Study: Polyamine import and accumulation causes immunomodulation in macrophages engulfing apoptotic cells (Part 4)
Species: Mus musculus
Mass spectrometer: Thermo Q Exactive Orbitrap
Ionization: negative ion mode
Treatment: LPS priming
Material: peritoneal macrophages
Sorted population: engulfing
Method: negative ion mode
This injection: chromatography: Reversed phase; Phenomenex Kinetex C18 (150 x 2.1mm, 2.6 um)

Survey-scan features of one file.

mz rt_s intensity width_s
116.009 279 8.3e3 4
244.874 279 7.9e3 18
204.903 279 6.1e3 6
135.066 279 5.9e3 10
146.071 279 7.4e3 11
214.939 279 7.0e3 6
144.073 280 7.0e3 3
136.897 280 6.9e3 7
111.038 280 5.7e3 4
138.018 280 2.4e4 4
112.981 280 1.4e4 5
117.037 280 8.6e3 9
196.894 280 7.8e3 20
150.998 280 6.4e3 4
124.998 280 6.4e3 15
125.927 280 6.0e3 2
196.868 280 5.8e3 3
173.117 280 5.8e3 4
151.025 280 5.5e3 4
94.982 281 7.8e3 6
173.056 281 6.2e3 5
158.943 281 5.3e3 6
505.987 281 7.2e3 4
149.054 281 5.9e3 6
128.958 281 5.4e3 4
107.037 282 6.7e3 10
184.097 282 6.4e3 5
138.018 283 2.4e4 13
142.061 283 7.4e3 12
154.935 283 6.5e3 15
160.934 283 6.5e3 17
134.888 283 5.7e3 5
158.955 283 5.7e3 5
109.043 283 5.0e3 3
161.011 284 5.0e3 3
125.927 285 5.1e3 5
126.066 285 4.6e3 4
200.944 285 6.4e3 4
88.998 285 5.4e3 4
78.984 286 7.9e3 16
86.006 286 6.6e3 12
110.974 286 4.9e3 3
109.022 287 7.0e3 4
70.011 287 5.8e3 5
160.953 288 7.0e3 6
116.009 288 6.0e3 4
96.976 289 3.0e4 4
100.990 289 5.2e3 3
147.030 289 5.1e3 9
147.019 289 4.9e3 5
112.981 289 1.4e4 4
156.004 289 7.6e3 15
135.038 289 6.4e3 4
173.117 289 5.2e3 4
426.021 289 4.8e3 4
99.924 290 3.1e4 11
149.023 290 8.6e3 10
244.874 290 7.3e3 6
142.061 290 6.4e3 4
165.077 290 5.8e3 4
124.998 290 5.4e3 4
110.036 290 5.0e3 3
138.055 290 4.7e3 4
131.035 290 7.2e3 3
173.056 290 7.1e3 4
105.029 290 6.7e3 4
227.201 290 5.6e3 8
111.026 291 6.2e3 3
112.989 293 1.2e4 6
209.003 293 6.8e3 9
136.897 293 6.6e3 5
505.987 293 6.0e3 7
123.901 293 5.8e3 11
205.072 293 5.6e3 2
239.871 293 5.1e3 6
100.990 293 4.7e3 2
97.011 294 6.3e3 7
149.054 295 7.4e3 6
126.066 295 5.7e3 4
165.077 295 4.9e3 4
217.853 296 6.1e3 10
116.985 296 5.0e3 4
154.935 296 4.6e3 2
96.976 296 2.6e4 5
213.149 297 5.2e3 6
96.976 298 2.4e4 2
